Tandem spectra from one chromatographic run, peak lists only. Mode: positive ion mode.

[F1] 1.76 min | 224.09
137.060: 2
149.060: 3
151.075: 2
179.034: 98
179.070: 100
192.102: 5
206.081: 62
224.092: 42

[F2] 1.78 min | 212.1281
89.060: 3
109.065: 4
121.065: 16
135.044: 4
137.060: 22
149.060: 48
151.075: 2
167.034: 29
167.070: 82
180.102: 8
194.118: 100
195.123: 3
212.128: 25

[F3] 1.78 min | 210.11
104.118: 3
119.049: 7
147.044: 8
149.060: 2
165.055: 100
171.110: 2
192.102: 79
210.113: 25

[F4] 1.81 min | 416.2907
193.101: 3
208.133: 2
221.096: 4
223.112: 5
249.091: 3
251.106: 12
253.122: 22
281.117: 9
294.148: 8
296.164: 15
326.175: 100
328.190: 14
339.207: 9
371.233: 45

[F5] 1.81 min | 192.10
91.054: 7
105.070: 3
119.049: 70
119.994: 12
128.107: 3
131.926: 3
133.065: 16
146.097: 3
147.044: 16
149.060: 14
165.055: 37
170.107: 14
174.091: 7
192.101: 100

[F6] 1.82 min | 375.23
164.107: 2
194.117: 15
209.096: 9
221.097: 3
237.091: 26
239.106: 5
267.101: 23
312.159: 41
330.170: 100
357.113: 3

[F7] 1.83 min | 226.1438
91.054: 4
103.054: 16
105.070: 13
121.065: 8
131.049: 4
133.065: 21
149.060: 15
151.075: 48
163.075: 27
167.070: 9
181.086: 49
194.118: 25
208.133: 100
226.143: 6

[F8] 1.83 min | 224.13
137.060: 2
149.060: 4
179.034: 54
179.070: 100
192.102: 5
206.081: 29
224.127: 16

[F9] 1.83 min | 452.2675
251.108: 7
253.122: 21
285.148: 3
294.148: 8
296.164: 20
326.175: 90
328.191: 14
339.207: 9
362.058: 5
371.233: 100
416.292: 5

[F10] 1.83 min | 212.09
109.065: 4
121.065: 15
137.060: 27
149.060: 46
151.076: 4
167.034: 55
167.070: 100
180.102: 2
194.118: 97
212.092: 15

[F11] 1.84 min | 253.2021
84.081: 4
87.092: 26
104.118: 16
107.049: 10
113.107: 33
130.134: 59
147.161: 100
150.091: 20
208.133: 11
235.110: 2
236.176: 3
253.202: 46

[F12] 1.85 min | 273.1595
107.049: 61
150.091: 53
166.050: 3
167.118: 100
179.118: 4

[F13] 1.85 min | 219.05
107.049: 3
112.991: 14
115.007: 9
131.002: 17
133.017: 31
147.033: 4
149.013: 10
151.028: 14
171.032: 6
173.049: 4
189.044: 49
191.059: 100
207.054: 11
209.070: 23

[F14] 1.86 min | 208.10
79.054: 2
91.054: 5
105.070: 7
107.049: 7
119.049: 4
133.065: 7
149.060: 2
151.075: 24
163.039: 100
163.075: 4
170.107: 18
173.176: 3
190.087: 3
208.097: 42

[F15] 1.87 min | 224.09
149.060: 4
179.034: 59
179.070: 100
192.102: 5
206.081: 23
206.115: 2
224.092: 24

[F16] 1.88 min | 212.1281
121.065: 15
137.060: 2
149.060: 52
151.075: 5
167.034: 15
167.070: 19
180.102: 2
194.118: 100
212.128: 7

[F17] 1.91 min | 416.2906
164.107: 3
178.123: 3
208.134: 4
221.166: 4
223.113: 4
251.106: 8
253.122: 20
281.116: 12
294.149: 8
296.164: 16
326.175: 100
328.190: 11
339.206: 7
371.233: 40

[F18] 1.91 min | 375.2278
194.118: 12
209.096: 8
221.097: 2
237.091: 33
239.107: 6
251.107: 2
267.101: 18
312.159: 34
330.170: 100

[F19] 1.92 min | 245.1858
83.086: 4
100.112: 88
101.059: 2
111.044: 2
117.139: 5
209.165: 23
210.149: 3
227.176: 11
245.186: 100

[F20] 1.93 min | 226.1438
91.054: 3
105.070: 10
121.065: 6
133.065: 19
149.060: 15
151.075: 48
163.075: 16
167.070: 2
181.086: 7
194.118: 35
208.133: 100
226.143: 5

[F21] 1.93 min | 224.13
84.081: 4
102.091: 4
137.060: 2
149.060: 3
179.034: 67
179.070: 100
192.102: 4
206.081: 17
206.116: 3
224.128: 20

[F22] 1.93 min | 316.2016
87.092: 37
104.118: 100
107.049: 10
113.107: 6
130.134: 8
150.092: 16
208.133: 4
210.160: 91
284.132: 3

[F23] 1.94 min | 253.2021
84.081: 4
87.092: 25
104.118: 17
107.049: 10
113.107: 36
130.134: 62
147.160: 100
150.091: 22
208.133: 5
236.176: 3
253.202: 47

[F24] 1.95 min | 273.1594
107.049: 59
150.092: 55
167.118: 100
179.118: 4
181.097: 2
273.163: 25

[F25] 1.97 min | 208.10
79.054: 3
91.054: 4
101.071: 3
105.070: 13
107.049: 4
119.049: 2
133.065: 12
149.060: 2
151.075: 47
163.039: 100
163.075: 6
170.107: 11
181.049: 2
208.097: 44

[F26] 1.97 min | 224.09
84.081: 3
137.060: 2
149.060: 5
179.034: 85
179.070: 100
192.102: 5
206.081: 16
206.117: 3
224.093: 32

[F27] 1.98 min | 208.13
79.054: 3
91.054: 5
101.071: 3
103.054: 2
105.070: 16
107.049: 4
131.049: 2
133.065: 15
149.060: 3
151.075: 51
163.039: 100
163.075: 6
170.107: 8
208.133: 41

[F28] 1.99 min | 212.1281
105.070: 3
121.065: 14
133.065: 5
149.060: 45
151.075: 15
163.075: 7
167.071: 11
181.086: 3
194.118: 100
212.128: 5

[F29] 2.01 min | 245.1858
83.086: 4
100.112: 93
111.044: 2
117.139: 7
209.165: 24
210.149: 5
227.175: 10
245.186: 100

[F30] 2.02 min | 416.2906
178.123: 4
221.096: 6
221.165: 10
223.112: 5
251.106: 10
253.122: 17
281.117: 12
294.148: 8
296.163: 13
326.175: 100
328.191: 14
339.208: 8
371.233: 40
381.120: 6

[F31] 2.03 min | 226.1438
91.054: 3
105.070: 10
121.065: 3
133.065: 21
149.060: 7
151.075: 48
163.075: 17
181.086: 5
194.118: 18
208.133: 100
226.143: 5

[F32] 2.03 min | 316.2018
87.092: 40
104.118: 100
107.049: 10
113.108: 5
130.134: 3
150.091: 13
151.075: 2
208.133: 5
210.160: 89
284.131: 4

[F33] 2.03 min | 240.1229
105.070: 2
121.065: 13
133.065: 2
149.060: 3
151.075: 2
177.055: 27
194.117: 5
195.065: 16
195.121: 12
222.113: 100
222.149: 4
240.120: 7

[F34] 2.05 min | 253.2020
84.081: 4
87.092: 26
104.118: 17
107.049: 10
113.107: 35
130.134: 60
147.160: 100
149.060: 2
150.091: 21
180.102: 5
208.097: 4
208.133: 5
236.176: 3
253.202: 49

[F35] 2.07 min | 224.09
149.060: 4
179.034: 100
179.070: 55
192.102: 2
195.029: 2
206.081: 6
206.117: 3
209.127: 3
224.093: 40

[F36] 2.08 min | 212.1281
91.054: 3
105.070: 10
121.065: 11
133.065: 20
138.128: 2
149.060: 38
151.075: 50
163.075: 23
167.071: 7
181.086: 10
194.118: 100
212.127: 5

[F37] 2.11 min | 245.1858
83.086: 4
100.112: 98
111.044: 2
117.139: 8
209.165: 24
210.149: 5
227.176: 10
245.186: 100

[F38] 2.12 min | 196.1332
91.054: 4
117.055: 12
119.049: 37
121.065: 3
133.065: 3
137.060: 9
151.039: 3
151.075: 8
164.107: 100
165.055: 2
178.086: 2
178.123: 6
196.133: 8

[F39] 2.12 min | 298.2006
80.050: 7
83.086: 9
88.039: 7
95.086: 6
126.055: 32
137.097: 6
164.107: 11
168.102: 29
186.112: 62
193.159: 6
240.160: 6
280.118: 7
280.190: 46
298.201: 100

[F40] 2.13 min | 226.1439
91.054: 3
105.070: 11
133.065: 25
151.075: 48
163.075: 18
181.086: 5
194.117: 2
208.133: 100
226.144: 5

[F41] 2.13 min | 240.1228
121.065: 13
133.065: 2
149.060: 5
151.075: 4
177.020: 2
177.055: 22
194.118: 8
195.066: 16
195.121: 19
208.133: 3
222.078: 5
222.113: 100
222.146: 12
240.120: 8

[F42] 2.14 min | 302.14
105.070: 9
133.065: 9
151.076: 36
167.053: 14
175.076: 2
191.053: 2
194.118: 10
284.131: 100
302.141: 26

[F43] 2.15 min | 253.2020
84.081: 3
87.092: 30
104.118: 14
107.049: 8
113.107: 30
130.134: 52
147.160: 100
150.091: 18
208.133: 7
236.176: 2
253.202: 42

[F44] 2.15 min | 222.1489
79.054: 1
91.054: 2
98.060: 3
105.070: 1
107.049: 1
107.086: 12
116.071: 16
121.065: 1
176.106: 1
178.123: 1
194.045: 1
204.102: 1
204.139: 1
222.149: 100

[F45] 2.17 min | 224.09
84.080: 3
102.091: 3
149.060: 4
151.075: 4
179.034: 100
179.070: 42
192.102: 3
206.081: 4
206.117: 3
224.093: 40

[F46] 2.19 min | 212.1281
79.054: 3
91.054: 5
105.070: 20
121.065: 5
133.065: 41
149.060: 13
151.076: 100
163.075: 47
167.071: 3
181.086: 18
194.118: 77
212.128: 4

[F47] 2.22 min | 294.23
84.081: 6
102.091: 47
160.133: 7
178.145: 3
248.093: 2
249.127: 1
276.162: 2
276.190: 1
276.216: 6
277.119: 2
294.229: 100

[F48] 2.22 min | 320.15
164.144: 2
202.123: 5
217.098: 4
230.118: 1
230.154: 22
238.123: 9
240.139: 1
256.133: 4
258.149: 12
261.086: 4
284.128: 6
302.139: 25
303.098: 4
320.150: 100

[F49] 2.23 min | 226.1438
91.054: 3
105.070: 12
133.065: 32
151.075: 40
163.075: 19
181.086: 4
208.133: 100
226.144: 5

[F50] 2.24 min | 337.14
111.044: 3
121.029: 7
125.060: 3
188.070: 3
230.117: 3
273.121: 3
277.119: 3
291.132: 8
301.116: 9
319.090: 9
319.129: 33
319.166: 5
320.113: 8
337.139: 100

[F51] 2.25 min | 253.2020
87.092: 40
104.118: 7
107.049: 6
113.107: 17
130.134: 27
147.161: 100
150.091: 8
151.076: 3
208.133: 10
253.202: 25

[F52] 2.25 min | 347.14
75.044: 18
115.076: 5
120.995: 22
129.018: 4
133.086: 14
139.006: 100
157.017: 6
171.081: 3
197.047: 27
201.055: 3
301.113: 3
302.048: 3
329.114: 4
329.148: 3

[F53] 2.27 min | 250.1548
87.092: 41
113.071: 10
121.065: 13
125.095: 88
126.079: 20
127.087: 17
144.113: 11
189.102: 11
190.086: 8
205.134: 72
222.160: 59
232.097: 9
232.145: 100
233.129: 96

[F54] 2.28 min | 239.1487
89.060: 51
121.065: 6
133.086: 23
149.060: 19
151.076: 3
165.102: 3
167.070: 2
176.017: 10
194.053: 3
194.081: 3
194.118: 100
203.118: 2
221.075: 10
221.128: 6

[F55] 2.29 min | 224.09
84.081: 4
102.091: 3
149.060: 5
165.055: 2
179.034: 100
179.070: 50
192.102: 9
193.050: 2
195.029: 2
206.080: 3
206.116: 4
224.092: 50

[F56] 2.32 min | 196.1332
91.054: 4
119.049: 36
121.065: 6
133.065: 3
137.060: 8
151.075: 14
164.107: 100
178.123: 4
196.133: 5

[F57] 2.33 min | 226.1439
91.054: 3
105.070: 10
117.091: 3
133.065: 20
149.060: 3
151.075: 46
163.075: 16
181.086: 5
194.118: 7
208.133: 100
209.138: 2
226.143: 5

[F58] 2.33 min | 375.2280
193.102: 2
211.112: 4
221.096: 4
223.112: 4
239.107: 19
251.107: 6
269.118: 2
312.159: 100
314.174: 3
330.170: 41
357.218: 12
375.233: 6

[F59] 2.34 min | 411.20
107.049: 3
113.107: 4
199.191: 3
223.112: 4
239.107: 13
251.106: 5
285.112: 3
305.233: 3
312.159: 100
314.175: 3
330.170: 54
357.217: 19
375.228: 37
393.125: 5

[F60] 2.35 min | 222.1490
91.054: 5
98.060: 1
105.070: 1
107.086: 10
116.071: 17
130.086: 1
178.123: 1
222.149: 100

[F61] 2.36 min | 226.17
75.044: 3
91.054: 3
105.070: 11
117.091: 6
133.065: 19
133.086: 3
149.060: 5
151.075: 49
163.075: 17
181.086: 5
194.118: 11
208.133: 100
209.139: 5

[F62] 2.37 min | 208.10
91.054: 3
105.070: 11
107.049: 4
133.065: 9
151.075: 32
163.039: 100
163.075: 4
165.091: 9
170.107: 4
179.107: 5
181.050: 3
190.087: 2
190.122: 3
208.097: 43

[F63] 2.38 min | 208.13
79.054: 3
91.054: 3
105.070: 9
107.049: 3
133.065: 9
149.060: 2
151.075: 29
163.039: 100
163.075: 4
165.091: 10
170.107: 4
179.107: 5
181.050: 3
208.133: 49

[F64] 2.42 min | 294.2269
84.081: 5
102.091: 41
160.133: 5
178.144: 2
218.175: 1
248.089: 5
262.155: 1
266.100: 1
276.190: 1
276.216: 5
277.119: 1
294.228: 100

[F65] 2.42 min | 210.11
75.044: 10
76.048: 5
87.092: 3
104.118: 5
117.091: 7
118.094: 11
134.089: 4
147.044: 3
165.055: 100
165.091: 2
179.070: 4
192.102: 10
210.113: 26

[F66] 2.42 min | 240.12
89.060: 13
90.063: 10
121.065: 7
151.075: 13
163.039: 7
165.055: 16
177.055: 11
181.050: 8
195.065: 59
195.121: 14
208.097: 41
208.133: 28
222.113: 100
240.123: 25

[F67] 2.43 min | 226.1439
75.044: 7
91.054: 3
105.070: 10
117.091: 20
133.065: 19
133.086: 6
149.060: 7
151.075: 48
163.075: 17
181.086: 5
194.118: 16
208.133: 100
209.139: 15
226.142: 5

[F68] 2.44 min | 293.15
131.002: 8
133.017: 5
149.012: 10
168.137: 4
189.043: 9
191.059: 18
209.070: 4
233.129: 4
245.070: 7
247.085: 100
265.096: 23
275.139: 6
275.186: 7
293.150: 90

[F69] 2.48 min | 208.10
91.054: 3
101.071: 3
105.070: 7
107.049: 4
133.065: 7
149.060: 3
151.075: 23
163.039: 100
163.074: 3
165.091: 3
170.107: 3
190.088: 2
190.122: 3
208.097: 39

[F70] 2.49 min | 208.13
79.054: 2
91.054: 3
101.071: 3
105.070: 7
107.049: 5
133.065: 7
151.075: 24
163.039: 100
163.075: 3
165.091: 2
170.107: 3
190.087: 3
190.121: 4
208.133: 30

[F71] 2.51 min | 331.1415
107.049: 2
117.091: 16
120.995: 23
139.006: 100
141.066: 4
157.017: 13
197.048: 17
225.135: 2

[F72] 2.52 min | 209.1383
75.044: 100
91.039: 7
93.055: 9
97.065: 9
99.080: 7
103.075: 2
113.060: 4
115.075: 17
117.091: 82
133.086: 33
164.042: 5
170.107: 4
173.117: 2
209.137: 7

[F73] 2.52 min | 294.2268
84.081: 5
102.091: 40
120.102: 1
160.133: 5
178.145: 2
218.176: 1
248.089: 3
266.100: 1
276.131: 1
276.160: 1
276.217: 5
277.119: 1
294.228: 100

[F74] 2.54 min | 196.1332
91.054: 5
105.070: 4
119.049: 42
133.065: 43
137.060: 9
151.075: 12
164.107: 100
178.089: 2
178.123: 58
196.133: 8

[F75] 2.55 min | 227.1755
79.054: 1
96.081: 20
97.065: 1
100.112: 3
113.107: 4
114.091: 13
115.075: 1
152.079: 1
209.137: 3
209.165: 25
227.176: 100

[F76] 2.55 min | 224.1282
119.049: 2
137.060: 2
149.060: 5
165.055: 3
179.035: 13
179.070: 100
192.102: 22
206.117: 3
224.127: 12

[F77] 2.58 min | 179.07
83.049: 11
91.054: 29
93.070: 12
95.049: 12
103.054: 20
105.070: 14
107.049: 17
119.049: 18
121.065: 12
137.060: 20
147.044: 11
149.060: 13
165.055: 15
179.070: 100

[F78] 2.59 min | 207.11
83.061: 3
85.076: 3
101.071: 100
107.049: 52
113.107: 2
135.044: 3
173.176: 3
189.102: 34
207.113: 37

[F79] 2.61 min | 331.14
117.091: 18
120.995: 23
139.006: 100
157.017: 13
181.145: 5
197.048: 18

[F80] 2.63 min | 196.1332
91.054: 4
105.070: 3
119.049: 39
133.065: 29
137.060: 9
151.075: 9
164.107: 100
178.123: 38
196.133: 5

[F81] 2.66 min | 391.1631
81.070: 5
83.049: 100
85.065: 6
87.044: 11
99.044: 8
101.060: 14
120.995: 8
127.075: 9
129.091: 6
139.006: 8
141.091: 13
149.023: 27
207.032: 18
209.048: 5

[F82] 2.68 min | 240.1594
91.054: 3
101.060: 3
105.070: 11
133.065: 20
151.075: 50
163.075: 16
181.085: 4
194.117: 3
195.066: 3
195.121: 7
208.133: 100
222.113: 16
222.149: 24
240.158: 13

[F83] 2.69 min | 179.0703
79.054: 6
83.049: 14
91.054: 24
93.070: 10
95.049: 10
103.054: 25
105.070: 6
119.049: 10
121.065: 11
136.052: 8
137.060: 24
149.060: 12
151.075: 6
179.070: 100

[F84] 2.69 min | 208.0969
105.070: 6
107.049: 4
133.065: 5
151.075: 17
163.039: 100
163.074: 2
190.086: 2
190.122: 4
208.097: 39

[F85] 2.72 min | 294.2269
84.081: 5
102.091: 36
117.091: 1
120.102: 1
160.133: 3
178.144: 1
218.176: 1
276.217: 5
294.228: 100

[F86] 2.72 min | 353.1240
178.998: 2
197.115: 12
215.126: 8
229.086: 2
255.157: 24
289.112: 3
293.112: 2
307.127: 3
317.108: 3
318.098: 2
335.123: 12
335.161: 4
336.105: 3
353.126: 100

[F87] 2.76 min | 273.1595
87.092: 8
107.049: 68
111.044: 4
150.091: 18
167.118: 100
223.116: 6
225.103: 4
226.110: 20
240.126: 25
241.127: 8
255.111: 5
255.149: 41
256.133: 7
273.163: 100

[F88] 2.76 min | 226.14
91.054: 4
105.070: 11
121.065: 5
133.065: 17
149.060: 13
151.075: 53
163.075: 16
167.070: 3
181.050: 2
181.087: 7
194.118: 29
208.097: 5
208.133: 100
226.143: 5

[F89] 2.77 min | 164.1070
91.054: 22
119.049: 100
121.065: 4
137.060: 27
164.107: 48

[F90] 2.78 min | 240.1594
91.054: 3
105.070: 10
117.055: 3
133.065: 16
151.075: 42
163.075: 12
181.086: 2
195.120: 3
208.133: 100
222.112: 6
240.159: 9

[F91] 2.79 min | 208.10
79.054: 2
91.054: 2
105.070: 7
107.049: 3
133.065: 6
151.075: 24
163.039: 100
163.075: 3
190.086: 3
190.123: 5
208.097: 39

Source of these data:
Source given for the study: environmental samples
Acquired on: Q Exactive
Preparation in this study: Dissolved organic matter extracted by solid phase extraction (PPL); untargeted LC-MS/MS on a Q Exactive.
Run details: setting: coral reef incubation experiment; material: coral reef dissolved organic matter (PPL extract); extract: solid phase extraction PPL
Title: Coral reef DOM - REACTOME Hawaii 2017
